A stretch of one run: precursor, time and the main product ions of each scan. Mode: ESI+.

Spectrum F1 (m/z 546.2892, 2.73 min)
# mz	INTENSITY
376.178	0.196
337.090	0.063
280.119	0.057
279.113	0.212
268.149	0.079
262.109	0.097
261.103	0.482
244.110	0.074
234.107	0.123
233.104	1.000
183.118	0.092
171.079	0.126
171.041	0.070
143.079	0.100
136.035	0.205
116.025	0.145
110.026	0.079
70.007	0.165

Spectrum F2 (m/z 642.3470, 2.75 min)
# mz	INTENSITY
525.263	0.069
473.238	0.252
472.235	1.000
455.209	0.171
454.226	0.053
375.178	0.106
357.165	0.155
356.152	0.061
355.149	0.430
258.086	0.075
229.094	0.063
227.095	0.128
226.093	0.968
198.094	0.249
143.079	0.087
118.042	0.051
115.042	0.112
70.007	0.102

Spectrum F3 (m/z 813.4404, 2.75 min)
# mz	INTENSITY
813.443	0.260
598.326	0.234
597.324	0.586
529.304	0.281
528.300	1.000
510.290	0.073
498.249	0.080
496.272	0.143
383.181	0.162
318.151	0.464
313.180	0.141
312.176	0.978
294.164	0.182
286.121	0.126
217.092	0.442
211.117	0.294
187.038	0.072
183.117	0.192

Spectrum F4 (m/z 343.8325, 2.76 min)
# mz	INTENSITY
342.225	0.034
341.168	0.031
288.131	0.048
266.140	0.032
244.144	0.090
230.133	0.234
229.130	1.000
217.105	0.047
211.116	0.040
184.118	0.038
183.118	0.114
147.074	0.032
129.061	0.081
120.036	0.034
110.025	0.166
86.044	0.095
84.027	0.059
70.007	0.209

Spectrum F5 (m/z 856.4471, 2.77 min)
# mz	INTENSITY
856.446	0.221
709.395	0.076
645.337	0.071
644.333	0.353
643.330	1.000
611.320	0.054
610.319	0.115
497.275	0.067
497.232	0.061
496.274	0.277
468.276	0.059
398.201	0.093
397.198	0.462
369.203	0.166
285.109	0.061
284.106	0.567
214.092	0.060
186.093	0.079

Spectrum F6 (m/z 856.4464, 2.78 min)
# mz	INTENSITY
856.447	0.205
709.392	0.071
645.334	0.071
644.333	0.307
643.331	1.000
610.319	0.116
497.275	0.072
497.231	0.070
496.271	0.288
468.276	0.059
398.202	0.094
397.198	0.533
369.201	0.169
285.109	0.090
284.106	0.490
247.107	0.046
214.090	0.077
186.092	0.082

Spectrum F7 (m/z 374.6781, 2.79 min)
# mz	INTENSITY
245.146	0.092
245.107	0.105
244.143	1.000
233.070	0.188
226.130	0.123
217.107	0.281
185.061	0.386
168.050	0.065
167.047	0.749
147.075	0.312
130.044	0.113
129.060	0.163
122.016	0.073
120.037	0.083
104.004	0.107
102.007	0.071
86.044	0.072
70.007	0.126

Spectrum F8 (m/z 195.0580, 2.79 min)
# mz	INTENSITY
195.058	0.305
168.947	0.034
151.936	0.033
150.932	0.250
142.916	0.093
139.029	0.051
138.026	1.000
133.917	0.035
132.918	0.227
123.000	0.111
111.936	0.042
110.025	0.209
108.993	0.036
90.895	0.078
88.902	0.033
83.006	0.084
72.881	0.085
70.899	0.048

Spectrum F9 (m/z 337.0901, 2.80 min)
# mz	INTENSITY
337.090	0.173
292.969	0.451
274.956	0.153
244.144	0.312
215.958	0.416
197.946	0.589
179.933	0.356
147.076	0.190
130.044	0.177
129.061	0.272
120.037	0.521
116.940	0.193
110.025	1.000
101.901	0.419
98.925	0.177
86.045	0.195
84.027	0.370
70.007	0.263

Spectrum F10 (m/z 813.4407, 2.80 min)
# mz	INTENSITY
813.434	0.121
760.427	0.127
742.431	0.104
597.326	0.180
528.297	0.180
518.310	0.123
517.300	0.236
487.284	0.173
441.246	0.147
440.247	0.379
381.205	0.088
321.168	0.151
318.149	0.099
312.174	0.207
302.157	0.092
245.107	0.146
244.106	1.000
229.134	0.192

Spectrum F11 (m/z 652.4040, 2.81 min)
# mz	INTENSITY
441.247	0.029
440.243	0.111
409.272	0.046
381.276	0.024
311.199	0.031
310.196	0.146
245.109	0.115
244.106	1.000
227.077	0.034
214.136	0.020
213.132	0.132
197.099	0.103
185.134	0.070
169.100	0.153
147.039	0.110
70.007	0.039

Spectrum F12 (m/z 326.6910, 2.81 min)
# mz	INTENSITY
310.196	0.089
245.110	0.113
244.106	1.000
227.077	0.257
213.132	0.235
211.116	0.092
197.099	0.163
186.139	0.053
185.134	0.469
183.118	0.061
170.101	0.049
169.099	0.452
147.038	0.484
130.008	0.264
86.043	0.231
83.991	0.041
72.023	0.138
70.007	0.271

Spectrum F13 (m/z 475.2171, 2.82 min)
# mz	INTENSITY
230.132	0.155
229.130	1.000
219.054	0.278
183.119	0.048
172.046	0.038
171.042	0.343
159.024	0.037
153.028	0.039
143.079	0.030
129.062	0.031
126.013	0.023
110.024	0.024
104.005	0.032
86.045	0.034
70.007	0.120

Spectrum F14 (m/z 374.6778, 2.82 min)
# mz	INTENSITY
245.145	0.134
245.108	0.103
244.143	1.000
243.113	0.147
233.070	0.225
226.131	0.155
217.107	0.286
197.097	0.101
185.061	0.550
168.051	0.090
167.047	0.740
147.074	0.326
130.045	0.121
129.060	0.197
120.037	0.090
104.006	0.100
86.043	0.144
70.006	0.130

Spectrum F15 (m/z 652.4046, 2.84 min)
# mz	INTENSITY
652.405	0.026
441.245	0.024
440.244	0.114
409.272	0.042
337.091	0.046
311.200	0.034
310.197	0.138
245.109	0.131
244.106	1.000
227.077	0.030
214.137	0.021
213.133	0.128
197.099	0.098
185.134	0.074
169.100	0.150
147.038	0.123
70.007	0.038

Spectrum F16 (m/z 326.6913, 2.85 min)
# mz	INTENSITY
310.191	0.093
245.110	0.099
244.107	1.000
228.081	0.069
227.076	0.182
213.133	0.166
211.116	0.078
197.099	0.088
185.134	0.461
170.102	0.082
169.100	0.469
147.038	0.411
130.008	0.224
129.059	0.081
115.041	0.066
86.043	0.171
72.024	0.135
70.007	0.270

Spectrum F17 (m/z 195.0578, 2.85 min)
# mz	INTENSITY
195.058	0.333
173.949	0.041
155.936	0.040
150.932	0.296
148.934	0.041
142.917	0.041
139.029	0.047
138.026	1.000
134.955	0.030
132.917	0.290
129.953	0.029
123.002	0.078
110.025	0.193
108.993	0.038
100.895	0.036
90.896	0.055
83.008	0.033
70.900	0.056

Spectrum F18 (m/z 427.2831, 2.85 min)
# mz	INTENSITY
397.157	0.058
266.103	0.085
244.142	0.083
235.095	0.078
217.107	0.095
216.114	0.120
215.113	1.000
211.116	0.098
185.133	0.108
183.118	0.138
169.101	0.077
155.052	0.068
129.061	0.077
120.037	0.143
110.027	0.157
101.021	0.056
86.043	0.208
70.008	0.349

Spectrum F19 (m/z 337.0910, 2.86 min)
# mz	INTENSITY
337.091	0.088
292.966	0.180
244.143	0.307
240.107	0.096
215.959	0.285
197.945	0.443
179.932	0.183
155.055	0.094
147.074	0.160
130.044	0.160
129.060	0.187
120.037	0.194
110.025	1.000
101.901	0.269
98.927	0.114
86.043	0.087
84.027	0.143
70.007	0.174

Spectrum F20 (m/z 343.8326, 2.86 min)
# mz	INTENSITY
288.136	0.176
244.144	0.514
229.131	0.384
217.109	0.241
199.153	0.271
185.134	0.201
183.117	0.316
163.042	0.200
155.054	0.171
147.075	0.183
130.042	0.202
129.060	0.473
110.024	1.000
104.984	0.171
86.043	0.537
84.027	0.447
83.992	0.150
70.007	0.395

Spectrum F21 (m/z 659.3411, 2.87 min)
# mz	INTENSITY
659.339	0.025
560.270	0.043
490.229	0.046
489.230	0.163
415.228	0.033
392.173	0.078
387.229	0.045
316.149	0.023
268.145	0.113
246.095	0.133
245.091	1.000
218.112	0.027
217.107	0.231
171.079	0.043
169.063	0.031
143.080	0.021
120.037	0.025
70.007	0.054

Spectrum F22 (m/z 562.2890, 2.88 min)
# mz	INTENSITY
361.184	0.024
360.182	0.079
316.118	0.055
230.134	0.125
229.130	1.000
203.074	0.150
185.061	0.208
183.118	0.021
175.075	0.133
157.062	0.021
141.027	0.046
130.044	0.049
104.005	0.135
70.007	0.060

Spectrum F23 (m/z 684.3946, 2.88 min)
# mz	INTENSITY
684.394	0.030
681.323	0.032
456.282	0.038
455.280	0.119
427.283	0.053
357.209	0.097
356.206	0.479
329.167	0.084
328.209	0.027
244.114	0.132
243.111	0.916
231.092	0.121
230.089	1.000
215.112	0.146
213.060	0.063
185.134	0.038
133.020	0.036
86.044	0.086

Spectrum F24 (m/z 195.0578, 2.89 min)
# mz	INTENSITY
195.058	0.233
173.949	0.027
168.945	0.057
150.931	0.173
142.914	0.081
139.030	0.062
138.027	1.000
132.918	0.297
123.001	0.168
111.938	0.027
111.008	0.025
110.025	0.200
108.996	0.043
100.896	0.042
90.895	0.063
83.006	0.069
72.880	0.074
70.900	0.029

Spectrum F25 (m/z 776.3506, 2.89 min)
# mz	INTENSITY
574.252	0.161
546.247	0.103
412.182	0.238
411.179	0.647
383.179	0.180
366.156	0.101
343.186	0.075
341.140	0.112
340.136	0.643
314.153	0.082
244.107	0.075
229.130	0.072
225.100	0.156
204.076	0.089
203.074	1.000
197.098	0.077
136.034	0.322
70.007	0.082

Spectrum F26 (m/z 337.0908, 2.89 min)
# mz	INTENSITY
337.090	0.168
292.970	0.120
244.142	0.264
231.099	0.095
217.107	0.108
215.958	0.245
197.946	0.352
179.933	0.212
147.075	0.144
143.078	0.088
129.062	0.143
120.036	0.123
110.050	0.084
110.025	1.000
101.902	0.216
98.926	0.145
84.027	0.206
70.007	0.215

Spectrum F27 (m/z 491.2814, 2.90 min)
# mz	INTENSITY
344.170	0.030
263.117	0.028
236.123	0.025
235.120	0.173
230.134	0.159
229.130	1.000
229.095	0.021
227.078	0.030
199.080	0.023
183.117	0.043
137.038	0.046
136.035	0.484
120.037	0.035
70.007	0.147

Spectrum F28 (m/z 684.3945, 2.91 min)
# mz	INTENSITY
681.322	0.050
455.281	0.104
427.283	0.048
357.209	0.104
356.206	0.493
342.192	0.033
329.168	0.072
244.114	0.115
243.111	0.943
231.092	0.113
230.089	1.000
217.093	0.042
215.112	0.128
213.135	0.030
213.060	0.076
185.134	0.037
86.044	0.105
70.007	0.030

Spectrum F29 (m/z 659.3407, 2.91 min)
# mz	INTENSITY
560.268	0.021
490.234	0.043
489.230	0.160
415.227	0.027
392.173	0.077
387.229	0.049
316.153	0.028
268.145	0.121
246.095	0.125
245.091	1.000
218.110	0.036
217.107	0.214
171.079	0.058
169.065	0.029
143.080	0.022
70.007	0.064

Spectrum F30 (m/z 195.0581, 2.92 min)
# mz	INTENSITY
195.058	0.312
166.999	0.024
155.937	0.022
150.932	0.235
148.935	0.040
142.913	0.057
140.915	0.022
139.028	0.096
138.026	1.000
132.917	0.156
122.998	0.135
111.027	0.051
110.025	0.246
108.993	0.042
91.002	0.025
90.895	0.042
72.880	0.042

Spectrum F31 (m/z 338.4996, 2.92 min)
# mz	INTENSITY
266.139	0.111
248.129	0.167
245.103	0.106
244.142	0.978
226.129	0.171
217.106	0.253
215.958	0.303
203.090	0.095
197.945	0.432
179.931	0.280
161.070	0.103
147.075	0.499
130.045	0.284
129.061	0.569
120.037	0.339
110.025	1.000
84.027	0.366
70.007	0.392

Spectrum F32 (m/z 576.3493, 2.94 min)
# mz	INTENSITY
576.349	0.170
461.282	0.117
327.197	0.065
326.193	0.332
252.131	0.122
251.128	0.762
229.129	0.118
224.134	0.150
223.130	1.000
212.120	0.085
211.117	0.717
206.100	0.061
184.121	0.065
183.118	0.586
178.102	0.199
138.026	0.061
116.025	0.145
110.025	0.376

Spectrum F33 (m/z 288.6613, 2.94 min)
# mz	INTENSITY
252.129	0.045
251.128	0.323
224.132	0.058
223.130	0.683
206.102	0.064
183.117	0.037
179.103	0.038
178.101	0.382
166.027	0.021
155.055	0.026
138.026	0.054
117.029	0.023
116.026	0.369
111.028	0.045
110.025	1.000
95.010	0.034
86.044	0.062
70.007	0.147

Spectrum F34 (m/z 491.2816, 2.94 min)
# mz	INTENSITY
344.173	0.060
245.110	0.044
235.119	0.144
230.133	0.158
229.130	1.000
229.093	0.047
227.078	0.087
217.105	0.045
183.119	0.053
137.040	0.051
136.036	0.508
129.059	0.037
120.036	0.047
110.025	0.063
86.042	0.043
84.028	0.035
83.990	0.033
70.007	0.216

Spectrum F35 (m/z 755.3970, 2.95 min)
# mz	INTENSITY
755.400	0.091
527.245	0.081
482.222	0.063
441.244	0.168
440.243	0.702
413.196	0.086
343.185	0.122
316.134	0.092
309.131	0.070
244.106	0.094
230.133	0.152
229.129	1.000
212.076	0.788
195.045	0.066
184.077	0.132
167.047	0.063
86.043	0.089
70.006	0.081

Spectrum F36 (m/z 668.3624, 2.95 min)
# mz	INTENSITY
441.246	0.101
440.243	0.417
423.215	0.042
377.206	0.023
343.185	0.089
326.156	0.062
309.131	0.071
264.115	0.036
230.133	0.117
229.130	1.000
229.093	0.043
213.079	0.057
212.076	0.540
201.094	0.085
195.047	0.051
184.076	0.130
167.048	0.063
70.007	0.060

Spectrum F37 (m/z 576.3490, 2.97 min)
# mz	INTENSITY
576.349	0.192
461.280	0.103
327.197	0.065
326.193	0.387
252.132	0.111
251.128	0.769
229.130	0.167
224.132	0.118
223.130	1.000
212.119	0.098
211.117	0.660
184.121	0.075
183.118	0.597
178.101	0.179
138.026	0.089
116.026	0.152
110.025	0.398
70.007	0.067

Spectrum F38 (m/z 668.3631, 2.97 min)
# mz	INTENSITY
441.245	0.108
440.244	0.429
423.217	0.058
343.185	0.095
326.157	0.063
309.133	0.074
264.116	0.044
244.107	0.034
230.133	0.130
229.130	1.000
229.094	0.053
213.080	0.055
212.076	0.544
201.094	0.115
195.045	0.057
184.076	0.141
167.047	0.040
70.007	0.085

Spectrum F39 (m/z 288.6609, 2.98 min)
# mz	INTENSITY
252.129	0.051
251.129	0.373
234.103	0.028
224.133	0.088
223.129	0.712
211.115	0.034
206.102	0.033
183.119	0.033
179.104	0.029
178.102	0.402
155.053	0.040
138.026	0.051
116.026	0.339
111.029	0.036
110.025	1.000
95.011	0.030
86.044	0.110
70.008	0.176

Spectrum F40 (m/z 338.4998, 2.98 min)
# mz	INTENSITY
266.143	0.116
248.126	0.126
245.147	0.156
244.143	0.773
240.105	0.143
226.131	0.115
217.108	0.136
215.957	0.156
197.945	0.239
179.932	0.136
147.075	0.285
130.046	0.206
129.061	0.351
120.037	0.366
110.025	1.000
86.045	0.122
84.028	0.206
70.007	0.281

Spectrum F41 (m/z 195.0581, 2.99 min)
# mz	INTENSITY
195.058	0.225
173.954	0.025
155.939	0.022
150.931	0.192
148.934	0.040
142.918	0.036
140.920	0.032
139.031	0.099
138.026	1.000
132.918	0.210
123.000	0.092
110.025	0.238
108.994	0.029
98.928	0.038
90.896	0.062
83.007	0.098
72.880	0.042
70.901	0.058

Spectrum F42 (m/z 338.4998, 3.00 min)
# mz	INTENSITY
266.140	0.172
248.126	0.095
244.143	0.643
226.128	0.118
217.107	0.206
215.958	0.209
197.945	0.319
184.078	0.102
179.933	0.156
155.057	0.104
147.075	0.358
130.044	0.143
129.060	0.251
120.037	0.260
111.027	0.091
110.025	1.000
84.026	0.229
70.007	0.272

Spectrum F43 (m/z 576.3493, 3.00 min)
# mz	INTENSITY
576.351	0.223
461.280	0.119
327.196	0.074
326.192	0.401
252.132	0.135
251.128	0.905
229.130	0.145
224.133	0.171
223.130	1.000
212.120	0.130
211.117	0.698
206.099	0.065
184.122	0.081
183.117	0.566
178.101	0.140
138.025	0.095
116.025	0.128
110.025	0.411

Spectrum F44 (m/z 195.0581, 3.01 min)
# mz	INTENSITY
195.059	0.248
168.948	0.029
152.941	0.023
150.932	0.127
148.935	0.037
142.913	0.041
139.030	0.076
138.026	1.000
132.917	0.192
124.000	0.021
122.999	0.143
111.940	0.023
110.024	0.216
108.993	0.041
90.896	0.060
83.007	0.079
72.880	0.063
70.900	0.022

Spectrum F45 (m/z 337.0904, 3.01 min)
# mz	INTENSITY
337.091	0.086
292.967	0.097
266.141	0.171
244.143	0.287
217.107	0.163
215.958	0.225
197.946	0.280
179.934	0.143
155.056	0.088
147.074	0.280
130.045	0.161
129.061	0.211
120.038	0.187
111.030	0.066
110.025	1.000
101.901	0.143
84.027	0.183
70.007	0.175

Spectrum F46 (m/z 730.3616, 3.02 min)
# mz	INTENSITY
730.362	0.863
488.284	0.173
459.200	0.044
391.222	0.069
344.164	0.044
341.120	0.047
340.122	0.175
337.093	0.039
245.143	0.082
245.105	0.036
244.142	1.000
230.090	0.036
226.130	0.155
218.109	0.039
217.108	0.255
147.075	0.157
129.061	0.081
70.007	0.124

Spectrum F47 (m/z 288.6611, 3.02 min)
# mz	INTENSITY
252.130	0.052
251.129	0.268
231.046	0.033
224.132	0.040
223.130	0.521
213.134	0.047
183.116	0.046
179.103	0.065
178.102	0.280
156.041	0.033
138.030	0.048
129.059	0.036
116.026	0.409
111.028	0.109
110.025	1.000
86.042	0.054
84.027	0.072
70.008	0.120

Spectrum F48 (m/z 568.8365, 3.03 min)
# mz	INTENSITY
567.313	0.022
553.332	0.022
469.243	0.061
468.239	0.208
440.244	0.024
340.193	0.024
339.189	0.114
329.167	0.030
243.114	0.028
231.092	0.116
230.089	1.000
226.093	0.156
213.060	0.115
198.095	0.028
133.019	0.047
129.060	0.054
86.043	0.026
70.007	0.069

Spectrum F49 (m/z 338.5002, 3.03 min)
# mz	INTENSITY
313.168	0.129
266.141	0.226
249.110	0.140
245.145	0.142
244.142	1.000
226.128	0.161
226.105	0.122
217.107	0.253
215.958	0.285
197.945	0.543
179.932	0.193
147.076	0.458
130.046	0.216
129.061	0.328
120.036	0.188
110.025	0.953
84.027	0.167
70.007	0.307

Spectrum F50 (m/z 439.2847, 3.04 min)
# mz	INTENSITY
439.284	0.060
326.195	0.090
325.217	0.043
324.211	0.088
230.131	0.029
229.130	0.264
212.120	0.121
211.116	0.929
184.121	0.137
183.118	1.000
129.060	0.054
126.012	0.027
120.038	0.027
116.026	0.173
110.025	0.087
98.010	0.035
86.042	0.119
70.008	0.194

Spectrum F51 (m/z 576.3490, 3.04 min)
# mz	INTENSITY
576.349	0.193
461.279	0.131
327.197	0.091
326.194	0.460
252.132	0.135
251.128	0.856
229.129	0.138
224.133	0.086
223.129	1.000
212.119	0.098
211.117	0.896
206.102	0.083
183.117	0.710
178.102	0.203
138.026	0.087
116.026	0.144
110.025	0.423
70.007	0.125

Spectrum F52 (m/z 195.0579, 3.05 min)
# mz	INTENSITY
195.058	0.251
168.948	0.035
150.931	0.185
142.920	0.048
139.028	0.090
138.026	1.000
135.007	0.040
132.916	0.175
130.921	0.030
122.999	0.165
111.938	0.036
111.024	0.022
110.025	0.168
108.992	0.050
90.895	0.060
88.916	0.026
83.007	0.083
72.878	0.036

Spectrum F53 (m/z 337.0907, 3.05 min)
# mz	INTENSITY
292.967	0.070
266.139	0.115
248.126	0.095
244.143	0.398
217.105	0.094
215.958	0.184
197.944	0.264
179.932	0.177
155.054	0.144
147.077	0.140
130.044	0.185
129.060	0.204
120.037	0.222
110.025	1.000
101.901	0.158
84.028	0.210
83.007	0.068
70.008	0.169

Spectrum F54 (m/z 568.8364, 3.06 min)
# mz	INTENSITY
566.360	0.022
553.330	0.025
469.241	0.047
468.240	0.228
340.190	0.022
339.189	0.108
329.169	0.030
284.105	0.023
243.113	0.024
231.090	0.121
230.089	1.000
226.093	0.176
213.060	0.137
198.095	0.033
133.019	0.059
129.060	0.071
86.043	0.020
70.007	0.075

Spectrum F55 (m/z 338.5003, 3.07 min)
# mz	INTENSITY
313.173	0.130
266.141	0.115
244.142	1.000
226.129	0.105
226.106	0.178
217.108	0.203
215.959	0.288
197.945	0.402
184.077	0.092
179.931	0.184
155.056	0.100
147.075	0.416
130.045	0.193
129.060	0.243
120.037	0.134
110.025	0.844
84.028	0.140
70.008	0.263

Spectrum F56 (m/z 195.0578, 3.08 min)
# mz	INTENSITY
195.058	0.408
155.936	0.028
150.931	0.233
142.914	0.082
139.028	0.069
138.026	1.000
132.916	0.204
130.921	0.026
123.001	0.066
111.029	0.022
110.025	0.267
108.991	0.034
90.895	0.037
88.918	0.031
83.007	0.062
80.989	0.041
72.882	0.062
72.022	0.023

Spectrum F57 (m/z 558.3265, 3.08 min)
# mz	INTENSITY
537.270	0.025
438.210	0.029
416.198	0.022
361.183	0.215
360.180	1.000
264.122	0.195
263.118	0.889
199.115	0.050
195.084	0.041
171.115	0.071
167.083	0.022
155.044	0.020
129.060	0.038
126.012	0.041
120.036	0.033
86.043	0.034
70.007	0.057

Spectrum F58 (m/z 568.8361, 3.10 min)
# mz	INTENSITY
566.364	0.027
553.334	0.033
469.238	0.045
468.240	0.202
453.273	0.028
440.248	0.030
340.190	0.036
339.189	0.100
231.092	0.098
230.089	1.000
226.093	0.190
213.062	0.130
198.092	0.032
156.043	0.027
129.061	0.076
86.044	0.043
72.024	0.029
70.007	0.072

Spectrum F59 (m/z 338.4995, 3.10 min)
# mz	INTENSITY
313.172	0.110
266.140	0.127
244.143	0.800
240.105	0.122
226.130	0.110
217.106	0.317
215.959	0.359
197.946	0.321
179.932	0.302
175.070	0.116
155.057	0.129
147.075	0.309
130.045	0.158
129.060	0.375
120.036	0.172
110.025	1.000
84.027	0.210
70.008	0.222

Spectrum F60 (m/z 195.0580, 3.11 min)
# mz	INTENSITY
195.057	0.234
173.954	0.036
150.931	0.218
148.933	0.031
142.914	0.044
139.027	0.069
138.026	1.000
132.916	0.161
123.000	0.192
111.008	0.029
110.026	0.329
100.895	0.032
98.928	0.036
88.915	0.043
83.008	0.037
80.991	0.035
72.879	0.047
70.901	0.034

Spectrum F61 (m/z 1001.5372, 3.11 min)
# mz	INTENSITY
1001.536	1.000
788.392	0.195
787.401	0.379
732.389	0.147
731.386	0.287
730.380	0.738
710.412	0.161
617.293	0.387
589.303	0.169
582.365	0.190
581.363	0.980
421.165	0.395
367.222	0.194
310.194	0.208
292.111	0.308
215.113	0.149
197.100	0.150
169.099	0.165

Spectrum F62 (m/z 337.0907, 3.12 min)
# mz	INTENSITY
292.968	0.121
266.142	0.119
244.143	0.270
217.108	0.089
215.958	0.266
197.945	0.387
179.933	0.154
147.074	0.223
139.082	0.136
130.043	0.176
129.061	0.269
120.038	0.175
111.027	0.113
110.025	1.000
101.901	0.197
98.925	0.103
84.028	0.238
70.006	0.276

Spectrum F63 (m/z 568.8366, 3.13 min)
# mz	INTENSITY
553.336	0.043
469.243	0.072
468.242	0.153
339.187	0.082
329.166	0.044
243.111	0.050
231.094	0.120
230.089	1.000
226.092	0.317
215.114	0.043
213.059	0.141
133.018	0.073
129.060	0.103
120.038	0.052
116.024	0.067
110.024	0.046
86.044	0.086
70.008	0.091

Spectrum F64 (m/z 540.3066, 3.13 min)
# mz	INTENSITY
537.305	0.138
391.224	0.095
340.148	0.100
308.181	0.230
229.133	0.106
228.108	0.109
227.078	0.110
216.116	0.160
215.113	1.000
211.111	0.095
201.094	0.101
200.111	0.604
183.118	0.114
155.081	0.155
129.060	0.149
116.025	0.228
110.025	0.163
70.007	0.100

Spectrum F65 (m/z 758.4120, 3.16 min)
# mz	INTENSITY
758.412	0.079
659.342	0.037
589.305	0.119
588.302	0.322
491.246	0.075
415.226	0.045
387.229	0.048
345.171	0.189
344.168	1.000
326.157	0.045
268.145	0.119
247.106	0.054
245.105	0.141
229.093	0.048
227.077	0.248
217.107	0.179
199.079	0.089
70.007	0.040

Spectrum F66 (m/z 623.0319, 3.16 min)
# mz	INTENSITY
623.033	1.000
559.019	0.040
558.014	0.308
541.006	0.112
540.003	0.808
477.984	0.275
475.988	0.174
457.977	0.048
455.983	0.143
415.963	0.120
413.967	0.105
393.961	0.154
373.952	0.038
351.946	0.059
331.939	0.073
289.926	0.055
245.107	0.059
217.108	0.066

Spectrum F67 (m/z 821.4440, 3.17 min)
# mz	INTENSITY
608.310	0.116
607.308	0.246
581.369	0.220
551.287	0.102
550.285	0.373
438.200	0.213
437.196	0.806
410.203	0.111
409.200	0.556
385.235	0.312
338.122	0.376
310.196	0.104
272.141	0.321
216.117	0.097
215.113	1.000
169.100	0.494
155.044	0.094
127.043	0.098

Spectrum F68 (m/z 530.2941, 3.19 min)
# mz	INTENSITY
530.295	0.022
399.194	0.022
376.214	0.041
302.134	0.043
285.123	0.021
284.121	0.065
274.135	0.032
245.106	0.029
230.133	0.156
229.130	1.000
217.107	0.024
183.117	0.039
156.048	0.040
155.045	0.527
128.047	0.028
127.044	0.321
120.037	0.067
70.007	0.099

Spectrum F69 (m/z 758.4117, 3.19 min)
# mz	INTENSITY
758.409	0.080
659.340	0.041
589.304	0.125
588.302	0.315
491.245	0.065
471.217	0.046
387.228	0.047
345.172	0.184
344.168	1.000
268.145	0.110
247.106	0.054
245.104	0.130
229.092	0.057
227.078	0.253
217.106	0.175
199.078	0.066
171.079	0.040
70.007	0.051

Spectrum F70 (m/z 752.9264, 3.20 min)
# mz	INTENSITY
654.365	0.152
653.364	0.368
639.354	0.083
638.349	0.260
636.344	0.106
635.351	0.156
588.303	0.148
540.274	0.147
454.240	0.097
453.238	0.303
425.242	0.078
409.234	0.086
344.168	0.401
340.148	0.335
316.171	0.203
226.093	0.146
216.117	0.138
215.112	1.000

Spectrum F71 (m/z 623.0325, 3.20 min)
# mz	INTENSITY
623.032	1.000
559.016	0.043
558.014	0.270
541.008	0.078
540.002	0.760
477.983	0.280
475.987	0.160
457.978	0.046
455.980	0.131
415.960	0.100
413.968	0.125
393.961	0.136
353.941	0.047
351.945	0.055
331.940	0.070
291.920	0.035
289.923	0.056

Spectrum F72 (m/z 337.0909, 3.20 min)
# mz	INTENSITY
337.090	0.196
266.138	0.117
244.142	0.379
217.107	0.113
215.959	0.416
197.945	0.428
179.932	0.281
155.056	0.155
147.075	0.269
130.044	0.112
129.061	0.230
120.037	0.291
119.915	0.101
110.025	1.000
101.901	0.268
84.027	0.241
83.991	0.100
70.007	0.270

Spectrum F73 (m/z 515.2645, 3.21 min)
# mz	INTENSITY
500.252	0.157
459.192	0.187
458.696	0.214
402.164	0.147
387.159	0.328
340.151	0.196
226.128	0.111
226.093	0.195
215.112	0.194
174.098	0.159
173.096	1.000
136.033	0.140
129.060	0.111
116.026	0.195
115.043	0.127
110.024	0.204
86.044	0.386
70.007	0.258

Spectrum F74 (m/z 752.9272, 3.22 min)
# mz	INTENSITY
654.361	0.128
653.364	0.331
638.353	0.237
636.338	0.090
635.354	0.128
625.375	0.075
540.277	0.110
537.302	0.084
522.263	0.070
453.238	0.315
425.241	0.078
344.169	0.091
340.147	0.245
316.171	0.138
230.090	0.107
226.094	0.168
216.117	0.108
215.112	1.000

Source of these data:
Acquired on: impact HD
Time: 48 h
Setting: anaerobic
Medium: diluted BHI
Treatment: coffee extract
Extract: 50% methanol-water
Run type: medium control
Data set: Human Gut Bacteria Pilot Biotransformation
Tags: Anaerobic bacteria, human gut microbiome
